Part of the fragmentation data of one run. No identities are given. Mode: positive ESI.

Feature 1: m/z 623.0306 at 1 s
# VERY STRONG (above 70% of base peak)
540.0054	623.0317
# STRONG (30-70%)
477.9883	558.0147
# MEDIUM (10-30%)
331.9517	393.9701	413.9773	415.9728	455.9858	475.9942	541.0110
# WEAK (below 10%)
287.9468	289.9432	329.9574	333.9478	351.9582	353.9556	373.9665	395.9651	457.9867	478.9832	559.0258

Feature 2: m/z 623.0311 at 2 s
# VERY STRONG (above 70% of base peak)
540.0059	623.0327
# STRONG (30-70%)
477.9883	558.0173
# MEDIUM (10-30%)
331.9554	393.9697	413.9720	415.9734	455.9837	475.9938	541.0043
# WEAK (below 10%)
269.9354	287.9499	289.9436	291.9397	329.9557	351.9602	353.9532	373.9617	395.9635	457.9840	478.9790

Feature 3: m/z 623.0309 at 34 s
# VERY STRONG (above 70% of base peak)
540.0046	623.0314
# STRONG (30-70%)
477.9889	558.0170
# MEDIUM (10-30%)
331.9545	393.9667	413.9800	415.9734	455.9836	475.9950	541.0088
# WEAK (below 10%)
289.9380	291.9382	311.9449	333.9465	351.9613	353.9587	373.9623	391.9696	457.9826	478.9861	559.0165

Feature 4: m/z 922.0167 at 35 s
# VERY STRONG (above 70% of base peak)
922.0117
# WEAK (below 10%)
258.1071	282.0477	677.9486	681.0128	749.7780	789.9772

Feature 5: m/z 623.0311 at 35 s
# VERY STRONG (above 70% of base peak)
540.0066	623.0323
# STRONG (30-70%)
477.9891	558.0168
# MEDIUM (10-30%)
331.9558	393.9677	413.9769	415.9725	455.9868	475.9931	541.0106
# WEAK (below 10%)
125.9906	204.9701	287.9453	289.9437	291.9371	329.9606	351.9556	353.9515	373.9637	457.9816	478.9873

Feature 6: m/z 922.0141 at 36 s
# VERY STRONG (above 70% of base peak)
922.0167
# WEAK (below 10%)
112.0466	281.0290	301.1338	621.9996	746.2239	754.1909	789.9940

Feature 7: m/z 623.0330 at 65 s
# VERY STRONG (above 70% of base peak)
540.0063	623.0333
# STRONG (30-70%)
477.9885	558.0150
# MEDIUM (10-30%)
331.9525	393.9692	413.9767	415.9711	455.9877	475.9946	541.0114
# WEAK (below 10%)
125.9893	269.9393	289.9419	290.9261	291.9346	351.9614	353.9544	373.9673	395.9702	457.9777	559.0229

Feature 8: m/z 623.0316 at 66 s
# VERY STRONG (above 70% of base peak)
540.0052	623.0312
# STRONG (30-70%)
477.9893	558.0137
# MEDIUM (10-30%)
331.9524	393.9687	413.9768	415.9710	455.9841	475.9954	541.0092
# WEAK (below 10%)
269.9371	287.9469	289.9414	291.9385	329.9577	351.9598	373.9643	395.9684	457.9771	478.9743	559.0186

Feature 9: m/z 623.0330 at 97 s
# VERY STRONG (above 70% of base peak)
540.0053	623.0329
# STRONG (30-70%)
477.9879	558.0173
# MEDIUM (10-30%)
331.9535	351.9611	393.9693	413.9761	415.9720	455.9865	475.9921	541.0068
# WEAK (below 10%)
269.9359	287.9504	289.9434	290.9220	329.9567	353.9508	373.9633	395.9661	457.9855	559.0253

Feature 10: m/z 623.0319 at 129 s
# VERY STRONG (above 70% of base peak)
540.0052	623.0320
# STRONG (30-70%)
477.9869	558.0193
# MEDIUM (10-30%)
331.9538	393.9715	413.9759	415.9725	455.9882	475.9921	541.0079
# WEAK (below 10%)
125.9877	269.9335	287.9473	289.9439	291.9400	333.9476	351.9594	353.9537	395.9719	457.9843	478.9822

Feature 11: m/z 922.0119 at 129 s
# VERY STRONG (above 70% of base peak)
922.0143
# WEAK (below 10%)
399.7080	565.9544	583.8140	823.4014

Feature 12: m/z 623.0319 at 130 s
# VERY STRONG (above 70% of base peak)
540.0053	623.0323
# STRONG (30-70%)
477.9870	558.0199
# MEDIUM (10-30%)
289.9436	351.9579	393.9713	413.9722	415.9712	455.9837	475.9916	541.0089
# WEAK (below 10%)
269.9388	287.9470	290.9261	291.9374	331.9522	353.9522	395.9647	457.9808	478.9825	559.0121

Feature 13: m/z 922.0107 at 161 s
# VERY STRONG (above 70% of base peak)
301.0705	922.0109
# MEDIUM (10-30%)
302.0739
# WEAK (below 10%)
226.0142	279.0926	300.9991	303.0449	323.0925	422.0035	565.9843	570.9248	746.9452	804.2404

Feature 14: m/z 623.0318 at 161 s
# VERY STRONG (above 70% of base peak)
540.0073	623.0308
# STRONG (30-70%)
477.9871	558.0190
# MEDIUM (10-30%)
331.9533	393.9718	413.9777	415.9724	455.9882	475.9962	541.0087
# WEAK (below 10%)
269.9374	287.9507	289.9453	290.9274	291.9405	292.9223	333.9500	351.9604	395.9707	457.9795	478.9919

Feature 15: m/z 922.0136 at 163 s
# VERY STRONG (above 70% of base peak)
922.0115
# STRONG (30-70%)
301.0695
# MEDIUM (10-30%)
302.0732
# WEAK (below 10%)
226.0176	301.1325	303.0638	458.1253	463.3715	574.2590	586.0272	629.6436	745.3629	789.9856

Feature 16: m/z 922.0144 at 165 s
# VERY STRONG (above 70% of base peak)
922.0168
# STRONG (30-70%)
301.0725
# WEAK (below 10%)
302.0769	403.2318	513.4751	556.1284	619.6685	622.0337	637.3744	644.0104	677.9653	790.0004

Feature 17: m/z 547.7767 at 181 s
# VERY STRONG (above 70% of base peak)
256.1270	274.1378
# STRONG (30-70%)
155.0842	159.0754	365.1933
# MEDIUM (10-30%)
110.0711	120.0637	143.1154	167.0927	173.0959	195.0921	223.1481	235.1564	251.1515	257.1331	275.1467	308.1715	337.2032	433.2722	450.2840	478.2798	538.2317

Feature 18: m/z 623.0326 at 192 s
# VERY STRONG (above 70% of base peak)
540.0067	623.0320
# STRONG (30-70%)
477.9888	558.0165
# MEDIUM (10-30%)
331.9531	393.9682	413.9783	415.9718	455.9843	475.9921	541.0093
# WEAK (below 10%)
287.9453	289.9429	290.9290	309.9538	351.9563	352.9465	353.9516	395.9685	411.9833	457.9821	478.9892

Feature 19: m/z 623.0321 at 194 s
# VERY STRONG (above 70% of base peak)
540.0066	623.0321
# STRONG (30-70%)
477.9893
# MEDIUM (10-30%)
331.9525	393.9725	413.9755	415.9738	455.9883	475.9948	541.0118	558.0192
# WEAK (below 10%)
204.9734	289.9420	291.9372	351.9615	353.9560	373.9629	395.9659	416.9577	457.9823	478.9925	559.0228

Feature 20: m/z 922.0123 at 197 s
# VERY STRONG (above 70% of base peak)
922.0196
# WEAK (below 10%)
110.0719	205.0676	251.1141	268.1452	415.9127	446.1000	496.2098	533.6027	617.7345	622.7249	677.9344	677.9740	801.4863

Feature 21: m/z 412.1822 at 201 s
# VERY STRONG (above 70% of base peak)
234.1322
# STRONG (30-70%)
280.1363
# MEDIUM (10-30%)
235.1376
# WEAK (below 10%)
103.0543	152.0551	164.0290	164.0610	187.1487	236.1566	237.1574	262.1507	280.0482	281.1428	300.1183	303.1410	316.0602	319.0892	320.1306	337.1893	339.1790	339.2248	359.2486

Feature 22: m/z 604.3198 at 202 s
# VERY STRONG (above 70% of base peak)
233.1466	256.1275	369.2100	387.2231
# STRONG (30-70%)
110.0703	155.0801	167.0932	195.0877	215.1386	238.1154	272.1587	337.1978	365.1904	478.2853
# MEDIUM (10-30%)
132.0983	159.0714	210.1207	228.1361	370.2171	388.2298	538.2217	593.3090

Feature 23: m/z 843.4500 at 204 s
# VERY STRONG (above 70% of base peak)
387.2212
# STRONG (30-70%)
344.1488
# MEDIUM (10-30%)
256.1243	369.2162	388.2253
# WEAK (below 10%)
155.0805	201.1111	229.1215	229.1431	233.1296	273.1524	290.1646	341.2196	344.0962	345.1463	370.1963	429.2289	457.2182	500.2852	712.3546	714.3710	843.4435

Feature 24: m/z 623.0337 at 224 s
# VERY STRONG (above 70% of base peak)
540.0062	623.0327
# STRONG (30-70%)
477.9897	558.0183
# MEDIUM (10-30%)
331.9545	351.9594	393.9711	413.9762	415.9714	455.9842	475.9945	541.0093
# WEAK (below 10%)
269.9388	287.9493	289.9446	290.9261	291.9382	311.9457	333.9503	353.9536	457.9817	478.9841

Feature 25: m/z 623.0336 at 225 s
# VERY STRONG (above 70% of base peak)
540.0068	623.0337
# STRONG (30-70%)
477.9890	558.0177
# MEDIUM (10-30%)
331.9543	351.9586	393.9704	413.9761	415.9718	455.9848	475.9941	541.0083
# WEAK (below 10%)
269.9343	287.9464	289.9418	291.9355	309.9490	329.9601	373.9614	395.9644	457.9855	478.9888

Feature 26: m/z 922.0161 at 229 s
# VERY STRONG (above 70% of base peak)
922.0239
# WEAK (below 10%)
217.1345	560.2443	560.2713	789.9735

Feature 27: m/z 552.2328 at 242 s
# VERY STRONG (above 70% of base peak)
552.2311
# MEDIUM (10-30%)
148.0053	411.2482	534.2122	536.2689
# WEAK (below 10%)
147.9854	184.0681	219.1327	225.0468	227.0149	227.1289	278.1990	411.2046	412.2603	500.2226	516.1893	517.2177	518.1579	518.2519	520.2747	535.1750	536.2236

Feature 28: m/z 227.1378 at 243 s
# VERY STRONG (above 70% of base peak)
97.0266	157.0593
# MEDIUM (10-30%)
114.0512	132.0658
# WEAK (below 10%)
96.9987	98.0320	112.0401	114.0232	115.0571	129.0629	130.0636	131.0158	140.0281	158.0630	185.0652	187.0352

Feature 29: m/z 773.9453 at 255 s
# VERY STRONG (above 70% of base peak)
462.2653
# STRONG (30-70%)
480.2756
# MEDIUM (10-30%)
337.2505	463.2697	481.2802	498.2864
# WEAK (below 10%)
319.2408	338.2531	464.2665	482.2784	499.2906	500.2878	516.2991	517.2986

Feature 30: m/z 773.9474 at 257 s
# VERY STRONG (above 70% of base peak)
462.2653
# STRONG (30-70%)
463.2683	480.2762
# MEDIUM (10-30%)
337.2505	481.2805	498.2869	516.2969
# WEAK (below 10%)
319.2408	338.2538	464.2674	482.2765	499.2899	500.2903	517.2986

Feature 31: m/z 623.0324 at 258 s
# VERY STRONG (above 70% of base peak)
540.0070	623.0317
# STRONG (30-70%)
477.9896	558.0168
# MEDIUM (10-30%)
331.9528	351.9593	393.9707	413.9758	415.9728	455.9886	475.9921	541.0089
# WEAK (below 10%)
125.9908	269.9365	287.9474	289.9426	329.9578	333.9498	353.9546	395.9668	457.9826	478.9850

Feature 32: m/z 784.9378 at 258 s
# VERY STRONG (above 70% of base peak)
462.2658	538.2805
# STRONG (30-70%)
480.2745	539.2852
# MEDIUM (10-30%)
337.2498	463.2678	498.2837	520.2695
# WEAK (below 10%)
319.2457	338.2520	395.2511	413.2702	464.2691	481.2800	482.2744	484.2482	499.2951	502.2603	516.3010	521.2709	540.2797	541.2867

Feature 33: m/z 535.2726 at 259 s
# VERY STRONG (above 70% of base peak)
462.2668
# STRONG (30-70%)
148.0025	337.2508	463.2697	484.2480	502.2603	520.2708
# MEDIUM (10-30%)
126.0212	208.0641	319.2404	338.2531	395.2531	413.2621	464.2676	480.2734	500.2180	518.2244
# WEAK (below 10%)
209.1346	227.1445	359.2302	481.2740	501.2114

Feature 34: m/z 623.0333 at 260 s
# VERY STRONG (above 70% of base peak)
540.0068	623.0316
# STRONG (30-70%)
477.9899	558.0175
# MEDIUM (10-30%)
331.9529	393.9716	413.9778	415.9711	455.9888	475.9938	541.0087
# WEAK (below 10%)
125.9903	287.9477	289.9403	290.9239	311.9492	329.9551	351.9597	353.9558	395.9693	457.9872	478.9765

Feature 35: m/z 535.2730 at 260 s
# VERY STRONG (above 70% of base peak)
148.0040	462.2677	502.2575
# STRONG (30-70%)
337.2516	463.2715	480.2793	484.2530	520.2676
# MEDIUM (10-30%)
319.2440	395.2509	413.2642	464.2623	481.2792	500.2183	518.2225
# WEAK (below 10%)
126.0185	208.0646	209.1283	213.1595	227.1402	338.2574	519.2311

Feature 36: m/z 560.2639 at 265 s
# VERY STRONG (above 70% of base peak)
560.2600
# MEDIUM (10-30%)
355.2586	524.2477
# WEAK (below 10%)
217.1208	319.2454	337.2523	522.2350	524.1034	525.2499	526.2408	542.2604	554.2398	554.2755	557.2759	558.2548

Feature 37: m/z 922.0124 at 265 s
# VERY STRONG (above 70% of base peak)
922.0026
# MEDIUM (10-30%)
554.2552
# WEAK (below 10%)
223.1492	236.0482	242.1916	462.2331	480.2657	482.2974	502.2604	520.2794	538.2827	560.2324	560.2591	561.2498	561.2826	565.9562

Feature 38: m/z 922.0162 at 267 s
# VERY STRONG (above 70% of base peak)
922.0114
# WEAK (below 10%)
114.0611	174.0003	369.2540	379.1251	462.2890	463.2735	480.2791	481.2667	499.3135	560.2561	675.0715	789.9713	888.5577

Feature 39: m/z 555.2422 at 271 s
# VERY STRONG (above 70% of base peak)
184.0727
# STRONG (30-70%)
536.2393
# MEDIUM (10-30%)
104.1058	145.0756	159.1161	193.1576	381.2222	413.2642	439.2742	457.2989	457.3312	473.2791	473.3315	475.3126	476.3490	485.2573	502.2378	518.2286	536.1857	537.2069	537.2433	539.2318

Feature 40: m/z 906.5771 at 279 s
# VERY STRONG (above 70% of base peak)
464.2806
# MEDIUM (10-30%)
465.2850	482.2928
# WEAK (below 10%)
201.1624	208.0639	339.2687	466.2832	483.2931

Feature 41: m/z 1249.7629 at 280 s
# VERY STRONG (above 70% of base peak)
464.2795	482.2919
# STRONG (30-70%)
465.2860	500.3039	999.6043	1000.6072
# MEDIUM (10-30%)
483.2933	501.3062	1001.6087
# WEAK (below 10%)
464.1377	466.2863	467.2813	484.2934	485.2975	502.3031	981.6067	982.5849	999.4329	1002.6069

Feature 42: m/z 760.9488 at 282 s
# VERY STRONG (above 70% of base peak)
464.2819
# STRONG (30-70%)
504.2756	522.2828
# MEDIUM (10-30%)
465.2845	466.2784	482.2914	486.2632	523.2919
# WEAK (below 10%)
148.0063	189.1638	339.2644	466.2217	483.2950	484.2924	486.1679	487.1926	487.2695	488.2652	500.3029	505.2756	506.2783	524.2724

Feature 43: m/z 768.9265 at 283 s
# VERY STRONG (above 70% of base peak)
464.2801
# STRONG (30-70%)
465.2823	522.2877
# MEDIUM (10-30%)
339.2690	466.2853	502.2273	504.2783	523.2908	544.2694
# WEAK (below 10%)
208.0624	302.1370	464.0949	465.2368	467.2849	482.2996	483.3024	486.2636	487.2653	503.2422	504.2103	505.2769	539.2752

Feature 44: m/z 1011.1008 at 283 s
# VERY STRONG (above 70% of base peak)
464.2825	522.2877
# STRONG (30-70%)
465.2858	482.2917
# MEDIUM (10-30%)
466.2834	483.3001	500.2919	504.2800	523.2917
# WEAK (below 10%)
462.2671	465.2261	467.2735	484.2580	486.2708	501.2877	501.3234	522.1820	524.2972	525.2905	544.2525	999.5836	1000.5804

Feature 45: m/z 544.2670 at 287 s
# VERY STRONG (above 70% of base peak)
544.2681
# WEAK (below 10%)
126.0353	184.0658	242.0081	257.2245	323.2502	339.2625	340.2762	430.1288	437.1956	503.2232	508.2265	518.2067	520.2330	524.2040	526.2032	526.2460	527.2736	528.1197	538.2307	541.2626	542.2394

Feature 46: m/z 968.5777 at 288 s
# VERY STRONG (above 70% of base peak)
464.2814
# STRONG (30-70%)
465.2828
# MEDIUM (10-30%)
466.2809	482.2881
# WEAK (below 10%)
257.2268	339.2620	483.2947	500.2946	501.3157

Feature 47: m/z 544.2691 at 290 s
# VERY STRONG (above 70% of base peak)
544.2668
# WEAK (below 10%)
184.0760	193.0856	221.0604	239.1657	254.1013	331.0497	339.2538	454.0841	503.2466	523.2626	524.2393	526.2491	527.2575	538.2189	538.2550	541.2539	542.1772	542.2502

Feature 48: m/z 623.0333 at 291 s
# VERY STRONG (above 70% of base peak)
540.0054	623.0307
# STRONG (30-70%)
477.9868	558.0198
# MEDIUM (10-30%)
331.9542	351.9605	393.9713	413.9775	415.9719	455.9874	475.9920	541.0063
# WEAK (below 10%)
269.9321	289.9435	290.9284	291.9380	353.9556	395.9659	411.9828	457.9845	478.9851	559.0192

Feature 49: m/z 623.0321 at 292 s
# VERY STRONG (above 70% of base peak)
540.0063	623.0335
# STRONG (30-70%)
477.9865	558.0142
# MEDIUM (10-30%)
331.9520	393.9692	413.9766	415.9706	455.9870	475.9936	541.0090
# WEAK (below 10%)
269.9316	287.9471	289.9467	290.9257	333.9466	351.9582	353.9514	416.9677	457.9890	478.9839	559.0253

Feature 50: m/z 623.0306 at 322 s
# VERY STRONG (above 70% of base peak)
540.0023	623.0298
# STRONG (30-70%)
477.9896	558.0126
# MEDIUM (10-30%)
331.9496	351.9607	393.9698	413.9763	415.9732	455.9847	475.9943	541.0112
# WEAK (below 10%)
269.9382	287.9511	289.9407	290.9241	291.9353	329.9525	352.9462	373.9590	457.9821	478.9803

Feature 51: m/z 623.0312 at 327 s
# VERY STRONG (above 70% of base peak)
540.0061	623.0311
# STRONG (30-70%)
477.9880	558.0151
# MEDIUM (10-30%)
331.9536	393.9705	413.9763	415.9701	455.9878	475.9916	541.0125
# WEAK (below 10%)
269.9339	287.9453	289.9440	292.9221	329.9557	351.9582	352.9476	395.9679	416.9660	457.9847	478.9988

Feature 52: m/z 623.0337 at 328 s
# VERY STRONG (above 70% of base peak)
540.0065	623.0306
# STRONG (30-70%)
477.9888	558.0163
# MEDIUM (10-30%)
331.9547	351.9614	393.9725	413.9751	415.9739	455.9877	475.9933	541.0140
# WEAK (below 10%)
245.9386	269.9421	274.9260	290.9269	353.9474	373.9641	391.9717	395.9673	457.9839	478.9773

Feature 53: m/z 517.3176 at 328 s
# VERY STRONG (above 70% of base peak)
463.2848
# STRONG (30-70%)
184.0710	365.3123	383.3309
# MEDIUM (10-30%)
145.0972	146.9831	147.1163	149.1366	159.1170	161.1283	213.1607	227.1788	241.1919	255.2108	311.2615	366.3199	384.3318	459.2419	464.2849
# WEAK (below 10%)
109.1037	214.1670	301.1502

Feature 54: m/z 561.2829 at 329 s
# VERY STRONG (above 70% of base peak)
142.9379
# STRONG (30-70%)
561.2875
# MEDIUM (10-30%)
184.0764
# WEAK (below 10%)
121.0998	130.0495	142.9026	144.0518	144.9335	147.9992	159.0295	160.9552	255.2168	313.2401	385.3239	441.3110

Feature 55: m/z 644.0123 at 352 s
# VERY STRONG (above 70% of base peak)
339.2883
# STRONG (30-70%)
188.0905
# MEDIUM (10-30%)
122.0571	152.0710	206.0997	340.2910	558.3028
# WEAK (below 10%)
104.1060	140.0524	170.0735	189.0898	220.0410	276.0600	294.0471	294.0795	459.2331	518.2991	518.3309	540.3019	541.3057	559.3291	644.0052

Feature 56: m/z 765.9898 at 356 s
# VERY STRONG (above 70% of base peak)
518.3201
# STRONG (30-70%)
104.1055	459.2490
# MEDIUM (10-30%)
184.0751	460.2519	496.3337	519.3244
# WEAK (below 10%)
104.0757	105.1114	146.9775	460.1965	461.2571	478.3260	497.3383	510.3545	518.1852	519.2485	520.2666	520.3323	522.3515	544.3329

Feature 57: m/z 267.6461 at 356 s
# VERY STRONG (above 70% of base peak)
184.0738
# MEDIUM (10-30%)
104.1064	124.9998	149.0078	167.0223	190.9620	216.9712	228.9756	246.9837
# WEAK (below 10%)
98.9801	112.9822	130.9725	131.0062	150.0396	162.9427	172.9515	239.9917	240.0336	240.0926	244.0255	251.9907	258.0421

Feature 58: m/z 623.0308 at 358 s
# VERY STRONG (above 70% of base peak)
540.0055	623.0329
# STRONG (30-70%)
477.9894	558.0174
# MEDIUM (10-30%)
393.9713	413.9686	415.9741	455.9894	475.9948	541.0042
# WEAK (below 10%)
184.0712	204.9700	245.9355	248.9821	287.9457	289.9388	329.9567	331.9496	333.9565	351.9545	457.9774	478.9917

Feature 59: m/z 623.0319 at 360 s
# VERY STRONG (above 70% of base peak)
540.0054	623.0310
# STRONG (30-70%)
477.9888	558.0172
# MEDIUM (10-30%)
393.9698	413.9774	415.9734	455.9872	475.9948	541.0093
# WEAK (below 10%)
204.9696	245.9342	274.9294	289.9413	331.9534	333.9441	349.9669	351.9537	373.9613	395.9684	457.9781	478.9836

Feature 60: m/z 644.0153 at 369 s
# VERY STRONG (above 70% of base peak)
341.2976
# MEDIUM (10-30%)
152.0693	188.0903	206.1002	220.0362	341.2578	342.3114	473.2754	644.0172
# WEAK (below 10%)
104.1039	122.0615	141.1271	170.0861	269.0552	319.2126	339.2946	340.2762	341.1931	349.2259	471.2906	560.3445

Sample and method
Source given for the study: animalia
Mass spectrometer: maXis
Preparation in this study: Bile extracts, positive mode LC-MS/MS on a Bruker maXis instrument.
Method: positive mode LC-MS/MS, maXis
Material: bile
Data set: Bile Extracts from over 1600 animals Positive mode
